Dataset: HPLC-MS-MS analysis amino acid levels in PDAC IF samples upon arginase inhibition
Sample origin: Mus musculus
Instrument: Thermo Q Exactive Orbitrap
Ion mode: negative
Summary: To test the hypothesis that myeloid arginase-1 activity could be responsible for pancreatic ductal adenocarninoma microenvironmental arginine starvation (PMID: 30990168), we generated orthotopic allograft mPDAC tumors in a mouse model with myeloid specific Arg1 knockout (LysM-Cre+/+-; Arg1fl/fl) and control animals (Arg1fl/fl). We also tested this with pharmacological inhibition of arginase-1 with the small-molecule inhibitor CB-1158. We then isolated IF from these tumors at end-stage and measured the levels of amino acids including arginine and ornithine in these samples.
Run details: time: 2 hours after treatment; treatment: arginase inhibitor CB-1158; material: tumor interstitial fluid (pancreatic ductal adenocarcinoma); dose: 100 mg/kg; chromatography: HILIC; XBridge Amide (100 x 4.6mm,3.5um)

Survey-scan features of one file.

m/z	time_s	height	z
221.0308	540	9.7e4	-
438.9934	540	9.0e4	-
388.0549	540	7.9e4	-
232.0232	540	7.6e4	-
108.9019	540	7.1e4	-
221.0383	540	6.6e4	-
255.0349	540	6.6e4	-
307.0935	540	6.6e4	-
218.1397	540	6.6e4	-
169.9861	540	6.2e4	-
381.1426	540	6.1e4	-
243.9187	540	5.3e4	-
178.1020	542	8.4e5	-
135.0961	542	3.7e5	-
397.1742	542	1.9e5	-
263.0665	542	1.7e5	-
208.0174	542	1.0e5	-
137.0967	542	1.0e5	-
168.0782	542	9.9e4	-
463.9180	542	7.7e4	-
349.1146	542	7.1e4	-
187.9967	542	5.5e4	-
226.0125	542	4.8e4	-
218.0064	542	4.6e4	-
261.0504	543	5.2e5	-
229.0232	543	5.1e5	-
252.0393	543	3.9e5	-
134.0474	543	3.8e5	-
272.0653	543	2.6e5	-
401.9739	543	1.1e5	-
350.0166	543	8.8e4	-
424.9774	543	8.5e4	-
495.1509	543	8.1e4	-
179.1933	543	5.6e4	-
473.0365	545	6.1e5	1
186.0173	545	2.6e5	-
444.0331	545	1.6e5	-
276.0787	545	1.5e5	-
203.0676	545	1.4e5	-
397.9671	545	1.4e5	-
303.9965	545	1.2e5	-
299.9895	545	1.2e5	-
370.0429	545	1.1e5	-
361.0442	545	9.9e4	-
228.0643	545	8.7e4	-
296.0381	545	7.0e4	-
241.0233	545	6.7e4	-
268.9470	545	6.2e4	-
374.0562	545	6.0e4	-
110.8990	545	5.2e4	-
468.0199	545	4.6e4	-
459.0205	545	4.4e4	-
132.8679	545	4.4e4	-
278.0787	545	4.1e4	-
134.9437	546	6.0e5	-
124.0075	546	5.7e5	-
157.0458	546	3.1e5	-
268.9833	546	3.0e5	-
156.9697	546	2.6e5	-
330.8982	546	1.3e5	-
172.9858	546	1.2e5	-
128.9596	546	1.2e5	-
230.9235	546	1.1e5	-
404.9171	546	1.1e5	-
366.9607	546	1.1e5	-
314.9802	546	1.1e5	-
139.9760	546	9.6e4	-
428.8752	546	8.9e4	-
351.0151	546	8.1e4	-
387.1146	546	7.9e4	-
438.9049	546	7.2e4	-
212.0332	546	6.7e4	-
327.0004	546	6.6e4	-
377.0862	546	6.4e4	-
387.9728	546	5.8e4	-
379.9561	546	5.7e4	-
162.9574	546	5.6e4	-
242.9500	546	5.3e4	-
201.0171	546	5.3e4	-
126.0309	546	5.0e4	-
130.0805	546	4.7e4	-
314.8037	546	4.5e4	-
480.9326	546	4.0e4	-
403.3075	546	3.1e4	-
338.9296	547	6.3e5	1
436.9068	547	2.6e5	-
328.9008	547	2.5e5	-
157.1974	547	2.2e5	-
310.9344	547	1.8e5	-
408.9116	547	1.5e5	-
238.8920	547	1.5e5	-
426.8777	547	1.4e5	-
156.0799	547	1.4e5	-
356.9406	547	1.2e5	-
499.1072	547	1.1e5	-
439.0863	547	1.0e5	-
454.9183	547	1.0e5	-
284.9785	547	9.3e4	-
263.0972	547	8.3e4	-
359.0282	547	8.0e4	-
190.0243	547	5.1e4	-
326.9891	547	4.7e4	-
306.9396	547	4.5e4	-
168.9910	549	4.1e5	-
240.9522	549	4.0e5	-
97.9769	549	1.4e5	-
156.7838	549	1.3e5	-
457.0626	549	1.3e5	-
274.1045	549	8.7e4	-
266.9678	549	8.1e4	-
118.9308	549	7.6e4	-
171.1027	549	7.1e4	-
136.9419	549	6.7e4	-
202.9390	549	6.5e4	-
382.9558	549	6.1e4	-
412.9579	549	5.4e4	-
319.0439	549	5.3e4	-
97.0293	549	4.4e4	-
261.1082	550	4.5e5	-
96.9695	550	2.0e5	-
359.0858	550	1.8e5	-
281.0878	550	9.8e4	-
422.9309	550	6.8e4	-
322.9557	552	6.8e5	-
420.9330	552	2.9e5	-
157.0054	552	1.5e5	-
324.9538	552	1.3e5	-
294.9608	552	1.2e5	-
392.9378	552	1.0e5	-
366.9819	552	7.8e4	-
388.9429	552	6.1e4	-
235.0815	552	6.0e4	-
224.9783	553	6.3e5	-
312.9265	553	2.3e5	-
190.0456	553	2.2e5	-
186.0384	553	2.1e5	-
278.9865	553	1.9e5	-
376.9641	553	1.8e5	-
394.9298	553	1.5e5	-
89.0439	553	1.2e5	-
214.9496	553	1.1e5	-
410.9042	553	9.8e4	-
390.2954	553	6.5e4	-
404.9589	555	5.9e5	1
245.0765	555	3.0e5	-
483.1337	555	2.7e5	-
229.0120	555	2.4e5	-
253.0094	555	2.3e5	-
323.0287	555	2.1e5	-
82.0027	555	1.8e5	-
269.0046	555	1.4e5	-
423.1124	555	1.0e5	-
441.0893	555	5.9e4	-
486.9618	556	2.6e5	-
156.0279	556	2.6e5	-
298.9500	556	1.4e5	-
476.9328	556	1.4e5	-
343.1123	556	1.1e5	-
458.9670	556	1.1e5	-
314.9241	556	1.0e5	-
250.9940	556	1.0e5	-
210.0388	556	7.2e4	-
127.0403	556	6.5e4	-
80.2513	556	5.9e4	-
141.0348	558	4.4e5	-
296.9528	558	3.9e5	-
157.0112	558	2.5e5	-
256.2364	558	2.3e5	-
236.0654	558	2.1e5	-
351.0081	558	2.0e5	-
442.9927	558	1.8e5	-
141.7983	558	1.7e5	-
380.9530	558	1.2e5	-
433.0115	558	1.1e5	-
327.0800	558	6.7e4	-
128.0046	559	6.1e5	-
140.6680	559	1.1e5	-
311.0152	559	7.9e4	-
102.9567	559	7.1e4	-
470.9879	560	5.1e5	1
127.9965	560	4.3e5	-
82.0034	560	3.2e5	-
378.9561	560	2.8e5	-
460.9594	560	1.7e5	-
462.9563	560	1.0e5	-
335.0128	560	8.9e4	-
308.9798	560	8.4e4	-
141.0074	562	7.9e5	-
292.0108	562	3.5e5	1
374.0145	562	2.9e5	-
360.9901	562	1.9e5	-
446.9822	562	1.8e5	-
337.2364	562	7.8e4	-
356.9949	562	7.3e4	-
89.0375	562	6.4e4	-
253.0307	563	6.1e5	-
96.9600	563	3.0e5	-
282.9483	563	2.1e5	-
200.9728	563	1.9e5	-
488.0063	563	1.1e5	-
